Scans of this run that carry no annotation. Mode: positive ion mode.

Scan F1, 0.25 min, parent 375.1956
strong (10-100%) | 83.0377 98.0839 116.0534 116.0891 158.0922 159.0936 186.1216
weak (0-10%) | 113.0436 127.0564 156.1137

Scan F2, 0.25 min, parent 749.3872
strong (10-100%) | 158.0915 573.3116 591.3181 592.3212 749.3845
weak (0-10%) | 116.0893 434.2325 574.3098 593.3238 689.0875

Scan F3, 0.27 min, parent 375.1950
strong (10-100%) | 83.0384 98.0824 116.0531 116.0889 158.0913 186.1209
weak (0-10%) | 115.0578 127.0549 159.0920 300.1660

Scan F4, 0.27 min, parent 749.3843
strong (10-100%) | 116.0896 158.0914 573.3113 591.3171 592.3174 749.3828
weak (0-10%) | 398.2201 434.2337 574.3124 593.3188

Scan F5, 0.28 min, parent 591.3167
strong (10-100%) | 116.0903 158.0912 434.2330 573.3080 591.3174
weak (0-10%) | 98.0820 116.0542 398.2220 416.2274 575.3196

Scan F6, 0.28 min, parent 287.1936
strong (10-100%) | 84.0677 100.0618 112.0934 171.1195
weak (0-10%) | 100.0896

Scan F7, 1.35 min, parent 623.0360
strong (10-100%) | 168.0025 344.1332 353.9757 391.9805 393.9619 456.0174 477.9848 522.1719 540.0043 623.0286

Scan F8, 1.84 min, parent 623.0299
strong (10-100%) | 331.0150 393.9628 411.9851 414.9623 423.7274 455.9855 475.9915 477.9845 540.0052 558.0158

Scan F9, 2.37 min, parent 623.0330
strong (10-100%) | 145.0116 184.9612 397.9717 415.9719 416.9638 439.2320 441.9771 477.9839 540.0052 623.0358

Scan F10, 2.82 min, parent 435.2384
strong (10-100%) | 159.0785 168.0633 183.1492 203.1030 211.1460 231.0959 244.1649 325.1838 358.2075 396.2192

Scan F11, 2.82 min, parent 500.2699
strong (10-100%) | 86.0989 129.1035 223.1209 240.1380 243.1329 369.1746 370.1695 387.1827 482.2512 500.2703

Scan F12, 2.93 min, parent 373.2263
strong (10-100%) | 84.0832 86.0981 102.0569 129.1054 136.0762 186.1243 201.1246 229.1497 240.1331 371.2283

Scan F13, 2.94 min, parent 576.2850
strong (10-100%) | 110.0749 201.1246 244.1194 320.1702 321.1776 348.1646 456.2384 557.2765 560.2559 576.2883

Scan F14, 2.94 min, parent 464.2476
strong (10-100%) | 136.0766 141.1003 159.0893 201.1220 215.1387 226.1234 297.1561 400.2028 454.2461
weak (0-10%) | 243.1407

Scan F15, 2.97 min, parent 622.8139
strong (10-100%) | 203.1041 231.1004 464.7216 507.2657 507.7660 521.2679 621.2911
weak (0-10%) | 229.1129 459.1928 620.3074

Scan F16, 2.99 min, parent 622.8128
strong (10-100%) | 203.1026 203.1414 229.1126 344.1881 464.7155 507.2617 507.7704 601.9772 620.3058 621.2770

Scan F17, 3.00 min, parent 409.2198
strong (10-100%) | 120.0829 129.1038 147.1144 159.0933 170.0613 186.1241 201.1245 221.1003 229.1529 315.1604

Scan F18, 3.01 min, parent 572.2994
strong (10-100%) | 201.1239 203.1029 229.1542 240.0941 242.1111 243.1327 327.1330 344.1453 442.2244 565.2906

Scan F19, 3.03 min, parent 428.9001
strong (10-100%) | 110.0731 129.1058 133.0635 173.0922 201.1217 215.1396 229.1520 247.1412 317.1801 381.2236

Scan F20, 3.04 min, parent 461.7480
strong (10-100%) | 86.1004 102.0593 110.0737 129.1030 201.1201 202.0857 215.1394 228.1351 230.0771 267.1065

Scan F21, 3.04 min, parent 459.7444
strong (10-100%) | 136.0755 187.1042 201.1226 215.1380 229.1205 229.1526 230.0780 233.1525 272.1581 441.2809

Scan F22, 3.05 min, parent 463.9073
strong (10-100%) | 110.0741 136.0774 201.1213 215.1385 221.1052 249.0984 350.1452 354.1720 356.1465 454.2374

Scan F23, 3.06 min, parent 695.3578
strong (10-100%) | 169.0999 373.2085 481.2032 482.2099 483.2179 515.2486 643.3375 692.3507 693.3555 695.3557

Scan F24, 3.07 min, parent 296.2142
strong (10-100%) | 86.1004 98.1022 110.0741 116.0727 129.1058 158.1197 225.1500 238.1749 274.2010 296.2122

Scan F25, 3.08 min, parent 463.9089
strong (10-100%) | 110.0743 120.0829 129.1024 136.0777 215.1392 244.0968 263.1431 356.1493 454.2511 461.7463

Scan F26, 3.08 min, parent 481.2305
strong (10-100%) | 86.1003 136.0768 143.1213 159.0790 181.0976 183.1157 197.1190 201.1232 249.1007 253.1204

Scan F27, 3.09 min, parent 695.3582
strong (10-100%) | 215.1402 287.1469 384.1852 481.2124 482.2118 684.3799 692.3636 693.3154 693.3866 695.3557

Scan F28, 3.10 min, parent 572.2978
strong (10-100%) | 129.1066 203.1010 229.1550 231.0992 313.1895 442.2282 457.2071 464.7303 490.2839 507.2652

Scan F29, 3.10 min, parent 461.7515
strong (10-100%) | 86.1003 129.1051 136.0797 182.0815 201.1265 215.1394 263.1396 357.2181 459.3150 461.7461

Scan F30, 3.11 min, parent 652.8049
strong (10-100%) | 129.1043 147.1162 244.1306 451.2218 530.7713 650.3094 651.2765 652.8052
weak (0-10%) | 544.2128 610.2984

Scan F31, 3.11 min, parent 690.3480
strong (10-100%) | 157.1005 185.0923 185.1304 251.1028 268.1309 338.1416 435.1909 436.1873 506.2227 688.3919

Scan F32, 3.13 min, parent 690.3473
strong (10-100%) | 157.1333 185.0894 185.1298 251.1071 256.1313 268.1271 435.1873 436.1933 506.2254 507.2343

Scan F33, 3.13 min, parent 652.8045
strong (10-100%) | 129.1038 130.0898 226.1207 227.0752 244.1318 355.1601 521.2531 530.7725 650.3241 652.8018

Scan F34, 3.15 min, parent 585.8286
strong (10-100%) | 129.1021 136.0786 159.0770 201.1220 229.1560 274.1524 293.1682 512.8054 526.2950 585.8295

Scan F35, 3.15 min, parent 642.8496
strong (10-100%) | 136.0769 226.1194 292.1666 362.1351 414.2304 461.2018 524.2840 639.3383 642.8491
weak (0-10%) | 129.1046

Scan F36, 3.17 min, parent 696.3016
strong (10-100%) | 141.1051 169.0984 216.0967 268.1633 300.1365 313.1254 481.2112 482.2057 679.2849 694.3535

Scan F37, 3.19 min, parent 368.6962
strong (10-100%) | 84.0843 102.0562 110.0733 120.0828 129.1045 173.1287 178.1367 209.1035 240.1358 253.0956

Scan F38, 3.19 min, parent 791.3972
strong (10-100%) | 173.0922 185.0970 251.1034 286.1753 338.1380 357.2104 435.1893 436.1889 454.2574 791.4055

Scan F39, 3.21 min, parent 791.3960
strong (10-100%) | 286.1777 357.2133 417.1758 435.1905 436.1933 506.2325 791.3960
weak (0-10%) | 251.1076 268.1279 286.1391

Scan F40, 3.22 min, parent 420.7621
strong (10-100%) | 86.1016 120.0836 129.1036 143.1195 187.1470 199.1809 218.1487 221.1342 284.1246 397.2076

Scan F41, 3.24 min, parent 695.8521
strong (10-100%) | 215.1398 244.0939 342.1257 357.1779 596.3033 613.3485 674.3433 674.8500 694.3441 695.8499

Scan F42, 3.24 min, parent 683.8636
strong (10-100%) | 369.1729 674.3729 676.3627 681.3840 683.8617
weak (0-10%) | 230.1122 472.2301 483.2383 618.3294 680.3354

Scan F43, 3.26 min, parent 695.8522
strong (10-100%) | 215.1396 216.0969 244.0933 351.1953 357.1812 358.1811 596.3079 613.3275 674.3457 695.8494

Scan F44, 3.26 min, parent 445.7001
strong (10-100%) | 86.1009 120.0831 136.0768 159.0938 173.1292 202.0837 215.1402 229.1544 275.1260 324.1465

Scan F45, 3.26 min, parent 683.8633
strong (10-100%) | 682.3109 682.3530 683.8609
weak (0-10%) | 286.1823 442.2310 543.2743 665.3555 674.3723 675.3546 681.3362

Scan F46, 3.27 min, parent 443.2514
strong (10-100%) | 110.0739 120.0837 132.0842 136.0774 159.0952 187.1062 195.0850 229.1546 314.1333 324.1394

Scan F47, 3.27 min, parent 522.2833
strong (10-100%) | 136.0773 185.1307 203.1026 213.1608 279.1335 293.1117 311.1247 350.1814 412.7237 462.2573

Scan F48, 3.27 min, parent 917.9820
strong (10-100%) | 215.1378 413.1675 431.1738 670.3051 694.3809 694.8848 729.9056 909.4744 909.9723 916.4755

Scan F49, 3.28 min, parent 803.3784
strong (10-100%) | 415.2518 472.2711 555.2062 559.3076 573.2104 668.2880 669.2867 686.2982 687.2965 803.3779

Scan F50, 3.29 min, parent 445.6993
strong (10-100%) | 110.0739 120.0832 136.0779 159.0937 165.0541 173.1310 182.0809 229.1526 275.1239 324.1457

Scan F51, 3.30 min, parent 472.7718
strong (10-100%) | 136.0777 183.1142 185.0995 187.1076 201.1212 215.1376 229.1175 229.1546 231.1684 243.1335

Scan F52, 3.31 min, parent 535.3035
strong (10-100%) | 120.0798 129.1059 227.0619 231.0930 241.0905 247.1424 256.1300 300.1585 491.2558 535.3027

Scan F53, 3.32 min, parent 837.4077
strong (10-100%) | 115.0884 215.1465 244.1332 267.1292 368.1927 391.1957 441.1696 447.2572 515.2415 837.4095

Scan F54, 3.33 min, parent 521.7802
strong (10-100%) | 136.0777 137.0810 219.1361 261.1196 317.1866 356.1718 398.7206 440.2440 462.2521 521.7818

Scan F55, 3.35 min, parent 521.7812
strong (10-100%) | 136.0776 201.1238 317.1872 331.1854 356.1686 380.7260 398.7223 440.2496 462.2552 521.7772

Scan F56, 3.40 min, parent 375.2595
strong (10-100%) | 83.0536 86.1001 110.0731 116.0727 116.1092 120.0835 129.1050 132.1047 158.1191 215.1405

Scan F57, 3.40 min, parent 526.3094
strong (10-100%) | 104.0550 120.0827 129.1042 136.0805 187.1087 188.1097 211.1438 229.1549 415.2121 524.2013

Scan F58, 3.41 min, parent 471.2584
strong (10-100%) | 129.1053 136.0785 200.1382 201.1228 229.1163 229.1539 243.1360 246.1498 317.1823 389.7205

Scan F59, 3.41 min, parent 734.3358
strong (10-100%) | 129.1027 731.3651 732.4281 734.3353
weak (0-10%) | 294.1765 443.2098 455.2275 640.8196 718.2941 730.8931

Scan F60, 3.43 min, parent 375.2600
strong (10-100%) | 83.0555 115.0784 116.1084 120.0797 158.1182 186.1525 197.1295 215.1410 229.1556 243.1360

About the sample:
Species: Homo sapiens
Mass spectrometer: maXis
Preparation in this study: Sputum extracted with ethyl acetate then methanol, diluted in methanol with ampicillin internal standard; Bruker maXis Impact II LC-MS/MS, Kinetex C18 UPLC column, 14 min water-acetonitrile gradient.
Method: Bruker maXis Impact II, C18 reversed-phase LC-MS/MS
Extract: ethyl acetate and methanol
Clinical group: cystic fibrosis
Material: sputum
Dataset: Longitudinal CF Sputum Samples
Keywords: Cystic Fibrosis
